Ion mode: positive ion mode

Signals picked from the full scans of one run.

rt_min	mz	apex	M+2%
12.18	262.141	3.5e1	-
12.18	296.145	3.4e1	-
12.18	595.251	2.9e1	-
12.18	499.520	1.8e1	-
12.18	161.095	1.8e1	-
12.19	394.345	5.4e1	-
12.19	115.965	2.8e1	-
12.19	600.269	1.7e1	-
12.19	371.279	5.8e1	-
12.19	576.406	2.8e1	-
12.19	261.224	2.3e1	-
12.19	991.660	2.1e1	-
12.19	522.790	1.6e1	-
12.20	518.319	6.4e1	-
12.20	276.632	2.4e1	-
12.21	597.297	5.9e1	-
12.21	366.319	2.2e1	-
12.22	532.377	3.9e1	-
12.22	337.283	3.6e1	-
12.22	350.319	3.2e1	-
12.22	513.307	2.5e1	-
12.24	433.236	6.0e1	-
12.24	184.987	3.9e1	-
12.24	240.102	2.6e1	-
12.25	394.349	3.5e1	-
12.25	488.358	2.8e1	-
12.25	115.963	2.3e1	-
12.26	472.361	2.8e1	-
12.26	449.282	2.1e1	-
12.27	277.217	5.5e1	-
12.27	493.300	3.0e1	-
12.27	241.884	1.9e1	-
12.27	416.232	1.8e1	-
12.27	130.968	1.6e1	-
12.28	295.223	3.0e1	-
12.29	415.220	4.8e1	-
12.29	261.222	3.1e1	-
12.30	139.990	6.0e1	-
12.30	140.997	2.4e1	-
12.31	438.376	1.6e1	-
12.33	128.951	2.2e1	-
12.34	184.990	4.4e1	-
12.34	141.961	3.6e1	-
12.35	371.282	2.2e1	-
12.35	241.887	1.6e1	-
12.35	223.991	1.5e1	-
12.35	111.981	1.7e1	-
12.36	158.003	1.9e1	-
12.38	394.343	3.1e1	-
12.38	113.016	2.4e1	-
12.38	182.974	2.1e1	-
12.39	113.968	3.8e1	-
12.39	471.243	1.9e1	-
12.40	415.227	4.7e1	-
12.41	115.964	2.9e1	-
12.41	158.010	1.6e1	-
12.41	433.225	3.0e1	-
12.41	471.254	2.2e1	-
12.48	182.969	3.1e1	-
12.48	517.353	2.2e1	-
12.49	141.961	4.3e1	-
12.49	130.968	1.8e1	-
12.52	101.010	1.5e1	-
12.53	355.280	1.9e1	-
12.54	158.001	1.8e1	-
12.56	433.232	2.4e1	-
12.56	513.418	2.4e1	-
12.57	184.985	3.2e1	-
12.58	115.963	2.9e1	-
12.61	101.074	1.7e1	-
12.62	512.412	4.9e1	-
12.63	149.024	5.3e1	-
12.63	141.957	3.3e1	-
12.63	110.018	3.8e1	-
12.63	556.450	2.5e1	-
12.64	517.372	3.0e1	-
12.67	468.392	7.0e1	-
12.67	158.964	3.8e1	-
12.68	141.988	2.5e1	-
12.68	223.988	1.7e1	-
12.68	182.965	3.0e1	-
12.68	241.890	1.9e1	-
12.69	158.001	1.6e1	-
12.72	158.962	3.9e1	-
12.72	451.358	3.1e1	-
12.72	137.968	1.5e1	-
12.73	474.342	1.5e1	-
12.74	546.324	6.5e1	-
12.74	110.021	2.6e1	-
12.74	580.323	2.4e1	-
12.74	545.382	1.8e1	-
12.77	588.363	6.2e1	-
12.77	113.018	2.1e1	-
12.77	556.429	1.7e1	-
12.78	588.352	7.6e1	-
12.78	622.366	4.8e1	-
12.78	140.997	2.7e1	-
12.78	112.518	2.7e1	-
12.78	145.955	1.5e1	-
12.79	115.966	3.4e1	-
12.79	812.458	2.4e1	-
12.79	482.401	1.7e1	-
12.80	139.990	5.9e1	-
12.80	143.960	3.8e1	-
12.80	452.392	3.6e1	-
12.83	512.411	2.8e1	-
12.83	241.890	2.1e1	-
12.84	812.444	2.7e1	-
12.84	223.993	1.6e1	-
12.85	184.987	4.7e1	-
12.85	113.964	3.0e1	-
12.85	430.324	2.4e1	-
12.86	113.016	2.7e1	-
12.86	145.960	1.7e1	-
12.87	489.261	4.4e1	-
12.88	100.012	1.8e1	-
12.89	385.295	6.4e1	-
12.89	143.961	4.1e1	-
12.90	335.260	5.5e1	-
12.90	363.308	5.0e1	-
12.90	471.250	3.2e1	-
12.91	565.203	5.8e1	-
12.91	492.276	2.7e1	-
12.91	113.967	2.6e1	-
12.91	394.360	2.4e1	-
12.91	407.335	2.4e1	-
12.92	408.366	5.7e1	-
12.93	563.205	3.2e1	-
12.93	394.347	2.4e1	-
12.93	438.378	2.1e1	-
12.94	491.273	8.6e1	-
12.94	184.984	4.8e1	-
12.94	604.204	2.1e1	-
12.95	140.998	3.2e1	-
12.96	531.267	8.6e1	-
12.96	158.962	3.2e1	-
12.96	562.198	3.0e1	-
12.96	1017.559	3.0e1	-
12.96	385.287	5.1e1	-
12.96	263.239	2.4e1	-
12.96	424.366	2.3e1	-
12.96	101.070	2.1e1	-
12.96	243.887	1.5e1	-
12.98	263.248	1.9e1	-
12.98	503.262	1.8e1	-
12.98	512.387	1.6e1	-
12.99	546.334	8.7e1	-
12.99	580.328	3.2e1	-
12.99	747.430	2.5e1	-
13.00	812.452	5.9e1	-
13.00	719.359	2.7e1	-
13.01	570.458	2.3e1	-
13.01	510.350	8.2e1	-
13.01	660.372	4.8e1	-
13.01	429.324	4.4e1	-
13.01	926.429	4.3e1	-
13.01	466.722	4.0e1	-
13.01	742.465	2.7e1	-
13.01	855.492	2.6e1	-
13.02	693.458	8.0e1	-
13.02	465.717	7.9e1	-
13.02	588.363	4.3e1	-
13.02	813.460	2.3e1	-
13.02	223.982	1.6e1	-
13.02	228.226	1.5e1	-
13.03	335.258	8.4e1	-
13.03	464.217	4.9e1	-
13.03	901.469	4.8e1	-
13.03	929.437	2.8e1	-
13.03	722.487	2.4e1	-
13.04	139.989	6.6e1	-
13.05	271.085	5.7e1	-
13.05	903.463	2.5e1	-
13.05	929.418	2.2e1	-
13.06	678.473	2.9e1	-
13.06	622.368	2.8e1	-
13.07	182.964	2.7e1	-
13.07	364.340	3.2e1	-
13.07	975.437	1.9e1	-
13.08	341.264	2.2e1	-
13.08	101.072	2.1e1	-
13.08	433.222	1.9e1	-
13.09	634.443	2.7e1	-
13.11	713.477	2.3e1	-
13.11	394.352	1.5e1	-
13.12	693.449	6.9e1	-
13.12	545.383	6.6e1	-
13.12	271.191	4.7e1	-
13.12	659.366	3.6e1	-
13.12	901.458	3.3e1	-
13.12	110.018	2.9e1	-
13.12	101.076	1.8e1	-
13.12	468.394	1.6e1	-
13.12	891.548	8.5e1	-
13.12	595.292	8.1e1	-
13.12	694.464	3.3e1	-
13.12	158.967	3.1e1	-
13.12	927.438	2.7e1	-
13.12	243.889	2.7e1	-
13.12	526.421	2.6e1	-
